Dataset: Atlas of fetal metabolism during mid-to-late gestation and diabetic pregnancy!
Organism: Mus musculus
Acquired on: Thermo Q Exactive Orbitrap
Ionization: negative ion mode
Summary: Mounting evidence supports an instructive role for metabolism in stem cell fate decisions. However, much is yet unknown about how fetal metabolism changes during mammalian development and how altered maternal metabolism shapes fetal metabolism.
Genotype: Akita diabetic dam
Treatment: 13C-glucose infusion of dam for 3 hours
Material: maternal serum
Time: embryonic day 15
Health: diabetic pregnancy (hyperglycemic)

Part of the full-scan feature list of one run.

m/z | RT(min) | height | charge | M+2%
335.144 | 5.84 | 2.5e4 | - | -
227.091 | 5.84 | 2.0e4 | - | -
304.980 | 5.84 | 2.0e4 | - | -
253.092 | 5.84 | 1.9e4 | - | -
262.092 | 5.84 | 1.9e4 | - | -
784.146 | 5.84 | 1.8e4 | - | -
110.023 | 5.84 | 1.5e4 | - | -
105.018 | 5.89 | 4.3e5 | 1 | -
249.006 | 5.89 | 2.9e5 | 1 | 8
217.107 | 5.89 | 2.1e5 | 1 | -
182.955 | 5.89 | 8.8e4 | - | -
331.090 | 5.89 | 5.6e4 | - | -
160.006 | 5.89 | 4.9e4 | - | -
336.897 | 5.89 | 4.5e4 | - | -
114.067 | 5.89 | 4.4e4 | - | -
178.016 | 5.89 | 3.9e4 | - | -
302.054 | 5.89 | 3.5e4 | - | -
353.071 | 5.89 | 3.3e4 | - | -
401.166 | 5.89 | 2.8e4 | - | -
209.089 | 5.89 | 2.6e4 | - | -
232.064 | 5.89 | 2.4e4 | - | -
114.050 | 5.89 | 2.3e4 | - | -
114.058 | 5.89 | 2.2e4 | - | -
141.090 | 5.89 | 1.6e4 | - | -
152.070 | 5.89 | 1.5e4 | - | -
245.102 | 5.89 | 1.4e4 | - | -
122.031 | 5.89 | 1.3e4 | - | -
187.107 | 5.94 | 4.6e5 | 1 | -
177.039 | 5.94 | 3.7e5 | 1 | 7
153.026 | 5.94 | 1.3e5 | - | -
342.132 | 5.94 | 9.4e4 | - | -
140.070 | 5.94 | 8.4e4 | - | -
219.050 | 5.94 | 4.5e4 | - | -
281.013 | 5.94 | 3.6e4 | - | -
413.134 | 5.94 | 3.6e4 | - | -
320.088 | 5.94 | 3.2e4 | - | -
402.092 | 5.94 | 3.1e4 | - | -
108.028 | 5.94 | 2.6e4 | - | -
232.081 | 5.94 | 2.3e4 | - | -
193.019 | 5.94 | 2.3e4 | - | -
361.072 | 5.94 | 2.0e4 | - | -
406.900 | 5.94 | 2.0e4 | - | -
200.002 | 5.94 | 1.7e4 | - | -
174.039 | 5.94 | 1.5e4 | - | -
208.992 | 5.94 | 1.2e4 | - | -
202.047 | 5.99 | 3.1e5 | 1 | -
391.153 | 5.99 | 3.1e5 | 1 | -
334.100 | 5.99 | 1.5e5 | - | -
183.027 | 5.99 | 9.6e4 | - | -
966.344 | 5.99 | 8.5e4 | 3 | -
285.080 | 5.99 | 7.1e4 | - | -
264.108 | 5.99 | 6.0e4 | - | -
212.022 | 5.99 | 5.8e4 | - | -
242.040 | 5.99 | 5.6e4 | - | -
114.087 | 5.99 | 4.3e4 | - | -
166.021 | 5.99 | 3.8e4 | - | -
155.000 | 5.99 | 3.7e4 | - | -
966.232 | 5.99 | 3.6e4 | 3 | -
405.102 | 5.99 | 3.6e4 | - | -
869.909 | 5.99 | 3.5e4 | - | -
356.082 | 5.99 | 3.4e4 | - | -
594.208 | 5.99 | 3.4e4 | - | -
180.129 | 5.99 | 3.3e4 | - | -
185.026 | 5.99 | 3.0e4 | - | -
229.070 | 5.99 | 2.6e4 | - | -
352.134 | 5.99 | 2.5e4 | - | -
545.188 | 5.99 | 2.4e4 | - | -
358.990 | 5.99 | 2.1e4 | - | -
255.034 | 5.99 | 1.8e4 | - | -
88.030 | 5.99 | 1.8e4 | - | -
169.000 | 5.99 | 1.8e4 | - | -
222.043 | 5.99 | 1.5e4 | - | -
383.121 | 6.05 | 3.0e5 | 1 | -
151.059 | 6.05 | 3.0e5 | 1 | -
312.119 | 6.05 | 2.0e5 | 1 | -
263.099 | 6.05 | 1.9e5 | - | -
300.038 | 6.05 | 1.6e5 | - | -
305.010 | 6.05 | 1.5e5 | - | -
354.030 | 6.05 | 1.5e5 | 1 | -
966.454 | 6.05 | 8.3e4 | 3 | -
304.009 | 6.05 | 7.3e4 | - | -
399.094 | 6.05 | 4.7e4 | - | -
870.008 | 6.05 | 4.4e4 | - | -
333.011 | 6.05 | 3.2e4 | - | -
870.109 | 6.05 | 2.8e4 | - | -
163.038 | 6.05 | 2.8e4 | - | -
369.176 | 6.05 | 2.7e4 | - | -
144.065 | 6.05 | 2.5e4 | - | -
244.118 | 6.05 | 2.2e4 | - | -
218.029 | 6.05 | 2.1e4 | - | -
162.039 | 6.05 | 2.1e4 | - | -
277.085 | 6.10 | 1.4e5 | 1 | -
252.108 | 6.10 | 1.3e5 | - | -
182.987 | 6.10 | 9.8e4 | - | -
209.065 | 6.10 | 9.6e4 | - | -
114.018 | 6.10 | 7.2e4 | - | -
115.002 | 6.10 | 7.2e4 | - | -
324.071 | 6.10 | 5.7e4 | - | -
180.091 | 6.10 | 4.2e4 | - | -
180.038 | 6.10 | 3.9e4 | - | -
116.927 | 6.10 | 3.6e4 | - | -
218.021 | 6.10 | 3.4e4 | - | -
184.986 | 6.10 | 3.4e4 | - | -
114.040 | 6.10 | 3.4e4 | - | -
289.061 | 6.10 | 3.2e4 | - | -
204.029 | 6.10 | 3.1e4 | - | -
174.076 | 6.10 | 2.6e4 | - | -
401.154 | 6.10 | 2.3e4 | - | -
233.065 | 6.10 | 2.0e4 | - | -
247.081 | 6.10 | 2.0e4 | - | -
251.076 | 6.10 | 1.9e4 | - | -
549.158 | 6.10 | 1.9e4 | - | -
186.075 | 6.10 | 1.8e4 | - | -
88.048 | 6.10 | 1.7e4 | - | -
156.101 | 6.10 | 1.7e4 | - | -
128.008 | 6.10 | 1.6e4 | - | -
181.061 | 6.10 | 1.5e4 | - | -
264.053 | 6.10 | 1.2e4 | - | -
229.047 | 6.16 | 2.0e5 | 1 | -
341.170 | 6.16 | 1.9e5 | 1 | -
339.191 | 6.16 | 1.1e5 | 1 | -
216.086 | 6.16 | 8.8e4 | - | -
220.081 | 6.16 | 8.2e4 | - | -
869.708 | 6.16 | 4.8e4 | - | -
159.076 | 6.16 | 4.8e4 | - | -
292.150 | 6.16 | 4.5e4 | - | -
295.083 | 6.16 | 4.5e4 | - | -
967.011 | 6.16 | 4.4e4 | - | -
520.264 | 6.16 | 3.7e4 | - | -
246.097 | 6.16 | 3.7e4 | - | -
230.102 | 6.16 | 3.0e4 | - | -
544.225 | 6.16 | 2.8e4 | - | -
869.809 | 6.16 | 2.7e4 | - | -
172.096 | 6.16 | 2.7e4 | - | -
522.243 | 6.16 | 2.7e4 | - | -
180.000 | 6.16 | 2.6e4 | - | -
966.120 | 6.16 | 2.4e4 | - | -
542.245 | 6.16 | 2.4e4 | - | -
310.128 | 6.16 | 2.3e4 | - | -
255.058 | 6.16 | 2.2e4 | - | -
141.065 | 6.16 | 2.0e4 | - | -
251.066 | 6.16 | 2.0e4 | - | -
113.034 | 6.16 | 1.9e4 | - | -
231.086 | 6.16 | 1.6e4 | - | -
118.903 | 6.16 | 1.3e4 | - | -
132.029 | 6.21 | 2.1e5 | - | -
309.006 | 6.21 | 9.6e4 | - | -
182.897 | 6.21 | 9.4e4 | - | -
215.091 | 6.21 | 6.2e4 | - | -
275.087 | 6.21 | 5.4e4 | - | -
346.160 | 6.21 | 4.6e4 | - | -
363.152 | 6.21 | 3.9e4 | - | -
361.173 | 6.21 | 3.5e4 | - | -
120.065 | 6.21 | 3.5e4 | - | -
329.123 | 6.21 | 2.8e4 | - | -
869.609 | 6.21 | 2.8e4 | - | -
83.012 | 6.21 | 2.3e4 | - | -
283.068 | 6.21 | 2.0e4 | - | -
169.086 | 6.21 | 2.0e4 | - | -
217.081 | 6.21 | 1.9e4 | - | -
164.037 | 6.26 | 3.4e5 | - | -
220.118 | 6.26 | 3.2e5 | 1 | -
158.117 | 6.26 | 1.9e5 | 1 | -
290.087 | 6.26 | 1.9e5 | 1 | -
411.093 | 6.26 | 1.7e5 | 1 | 10
99.043 | 6.26 | 1.6e5 | - | -
205.070 | 6.26 | 1.1e5 | - | -
138.038 | 6.26 | 9.1e4 | - | -
182.955 | 6.26 | 8.6e4 | - | -
330.129 | 6.26 | 6.6e4 | - | -
137.035 | 6.26 | 5.5e4 | - | -
410.097 | 6.26 | 4.2e4 | - | -
338.002 | 6.26 | 3.5e4 | - | -
417.113 | 6.26 | 2.7e4 | - | -
137.985 | 6.26 | 2.6e4 | - | -
294.064 | 6.26 | 2.5e4 | - | -
262.128 | 6.26 | 2.2e4 | - | -
200.055 | 6.26 | 1.8e4 | - | -
219.086 | 6.26 | 1.4e4 | - | -
86.023 | 6.26 | 1.2e4 | - | -
342.118 | 6.31 | 1.9e5 | 1 | -
193.070 | 6.31 | 1.4e5 | - | -
139.042 | 6.31 | 1.1e5 | - | -
347.057 | 6.31 | 5.4e4 | - | -
201.123 | 6.31 | 4.1e4 | - | -
230.995 | 6.31 | 4.0e4 | - | -
185.005 | 6.31 | 4.0e4 | - | -
348.138 | 6.31 | 3.6e4 | - | -
160.096 | 6.31 | 2.9e4 | - | -
356.118 | 6.31 | 2.3e4 | - | -
203.102 | 6.31 | 2.2e4 | - | -
159.039 | 6.31 | 1.9e4 | - | -
160.948 | 6.31 | 1.8e4 | - | -
245.113 | 6.37 | 1.2e5 | 1 | -
175.060 | 6.37 | 6.1e4 | - | -
141.015 | 6.37 | 5.8e4 | - | -
327.158 | 6.37 | 3.8e4 | - | -
243.122 | 6.37 | 3.3e4 | - | -
304.100 | 6.37 | 3.3e4 | - | -
372.113 | 6.37 | 2.5e4 | - | -
